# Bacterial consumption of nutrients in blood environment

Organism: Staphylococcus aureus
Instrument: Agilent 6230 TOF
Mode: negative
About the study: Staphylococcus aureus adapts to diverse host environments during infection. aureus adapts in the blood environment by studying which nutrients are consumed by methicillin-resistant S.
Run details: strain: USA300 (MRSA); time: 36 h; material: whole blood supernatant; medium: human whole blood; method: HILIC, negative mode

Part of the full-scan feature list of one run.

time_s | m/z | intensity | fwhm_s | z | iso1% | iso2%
105 | 513.161 | 1.3e4 | 6 | - | - | -
105 | 130.995 | 1.2e4 | 24 | - | - | -
105 | 951.080 | 1.1e4 | 8 | - | - | -
105 | 729.871 | 1.1e4 | 13 | - | - | -
105 | 365.048 | 1.0e4 | 9 | - | - | -
105 | 394.856 | 9.5e3 | 7 | - | - | -
105 | 831.123 | 9.4e3 | 8 | - | - | -
105 | 873.189 | 9.3e3 | 9 | - | - | -
105 | 410.919 | 9.1e3 | 11 | - | - | -
105 | 768.019 | 8.6e3 | 13 | - | - | -
105 | 971.168 | 8.1e3 | 11 | - | - | -
105 | 656.264 | 8.0e3 | 5 | - | - | -
105 | 389.066 | 8.0e3 | 12 | - | - | -
105 | 299.026 | 7.9e3 | 13 | - | - | -
105 | 576.222 | 7.8e3 | 10 | - | - | -
105 | 295.129 | 6.8e3 | 4 | - | - | -
105 | 75.008 | 6.4e3 | 6 | - | - | -
106 | 467.157 | 2.4e4 | 10 | - | - | -
106 | 354.065 | 2.3e4 | 6 | - | - | -
106 | 182.034 | 2.1e4 | 5 | - | - | -
106 | 721.321 | 2.1e4 | 14 | 1 | 44 | -
106 | 384.081 | 1.9e4 | 11 | - | - | -
106 | 88.987 | 1.8e4 | 11 | - | - | -
106 | 291.019 | 1.7e4 | 8 | - | - | -
106 | 541.158 | 1.6e4 | 9 | - | - | -
106 | 186.964 | 1.5e4 | 7 | - | - | -
106 | 498.284 | 1.4e4 | 11 | - | - | -
106 | 265.145 | 1.3e4 | 15 | - | - | -
106 | 78.918 | 1.3e4 | 13 | - | - | -
106 | 542.275 | 1.0e4 | 10 | - | - | -
106 | 373.061 | 9.3e3 | 12 | - | - | -
106 | 287.028 | 9.1e3 | 5 | - | - | -
106 | 435.167 | 8.2e3 | 11 | - | - | -
106 | 309.161 | 7.9e3 | 10 | - | - | -
106 | 532.227 | 7.8e3 | 8 | - | - | -
107 | 217.013 | 3.1e4 | 7 | - | - | -
107 | 500.231 | 3.1e4 | 9 | - | - | -
107 | 528.261 | 2.7e4 | 11 | - | - | -
107 | 208.957 | 2.6e4 | 21 | - | - | -
107 | 735.337 | 2.5e4 | 14 | 1 | 44 | -
107 | 266.974 | 2.3e4 | 9 | - | - | -
107 | 749.351 | 2.0e4 | 13 | 1 | 41 | -
107 | 189.025 | 2.0e4 | 9 | - | - | -
107 | 268.990 | 1.8e4 | 21 | - | - | -
107 | 407.135 | 1.7e4 | 14 | - | - | -
107 | 330.953 | 1.6e4 | 14 | - | - | -
107 | 421.144 | 1.5e4 | 12 | - | - | -
107 | 853.105 | 1.3e4 | 9 | - | - | -
107 | 204.036 | 1.2e4 | 15 | - | - | -
107 | 565.143 | 1.1e4 | 4 | - | - | -
107 | 350.973 | 1.1e4 | 15 | - | - | -
107 | 236.944 | 1.1e4 | 7 | - | - | -
107 | 337.051 | 1.0e4 | 8 | - | - | -
107 | 252.019 | 1.0e4 | 6 | - | - | -
107 | 379.066 | 8.9e3 | 9 | - | - | -
107 | 826.770 | 8.8e3 | 29 | - | - | -
107 | 617.242 | 7.4e3 | 8 | - | - | -
107 | 631.894 | 6.4e3 | 4 | - | - | -
108 | 507.121 | 2.4e4 | 21 | - | - | -
108 | 346.002 | 2.3e4 | 10 | - | - | -
108 | 486.210 | 1.9e4 | 8 | - | - | -
108 | 451.185 | 1.9e4 | 14 | - | - | -
108 | 220.951 | 1.3e4 | 20 | - | - | -
108 | 199.973 | 1.3e4 | 12 | - | - | -
108 | 359.040 | 9.6e3 | 5 | - | - | -
108 | 465.188 | 9.2e3 | 14 | - | - | -
108 | 482.065 | 8.1e3 | 7 | - | - | -
108 | 565.253 | 6.2e3 | 5 | - | - | -
109 | 501.225 | 2.8e4 | 11 | - | - | -
109 | 322.004 | 2.3e4 | 14 | - | - | -
109 | 363.121 | 2.2e4 | 15 | - | - | -
109 | 192.956 | 2.0e4 | 7 | - | - | -
109 | 326.031 | 1.8e4 | 18 | - | - | -
109 | 544.283 | 1.7e4 | 6 | - | - | -
109 | 414.088 | 1.7e4 | 9 | - | - | -
109 | 94.980 | 1.5e4 | 15 | - | - | -
109 | 473.120 | 1.2e4 | 14 | - | - | -
109 | 231.030 | 1.2e4 | 11 | - | - | -
109 | 537.202 | 1.1e4 | 13 | - | - | -
109 | 707.307 | 1.1e4 | 12 | - | - | -
109 | 476.200 | 1.0e4 | 6 | - | - | -
109 | 763.365 | 1.0e4 | 12 | - | - | -
109 | 621.167 | 1.0e4 | 8 | - | - | -
109 | 488.131 | 9.2e3 | 11 | - | - | -
109 | 1158.988 | 9.1e3 | 19 | - | - | -
109 | 777.781 | 7.0e3 | 10 | - | - | -
109 | 312.034 | 6.8e3 | 9 | - | - | -
110 | 487.209 | 2.8e4 | 7 | - | - | -
110 | 310.003 | 2.2e4 | 22 | - | - | -
110 | 646.790 | 2.2e4 | 22 | - | - | -
110 | 521.214 | 2.1e4 | 14 | - | - | -
110 | 224.024 | 2.1e4 | 15 | - | - | -
110 | 530.269 | 2.0e4 | 7 | - | - | -
110 | 213.010 | 2.0e4 | 22 | - | - | -
110 | 535.221 | 1.9e4 | 8 | - | - | -
110 | 229.040 | 1.8e4 | 7 | - | - | -
110 | 157.009 | 1.7e4 | 17 | - | - | -
110 | 505.223 | 1.6e4 | 5 | - | - | -
110 | 296.991 | 1.5e4 | 13 | - | - | -
110 | 303.021 | 1.2e4 | 7 | - | - | -
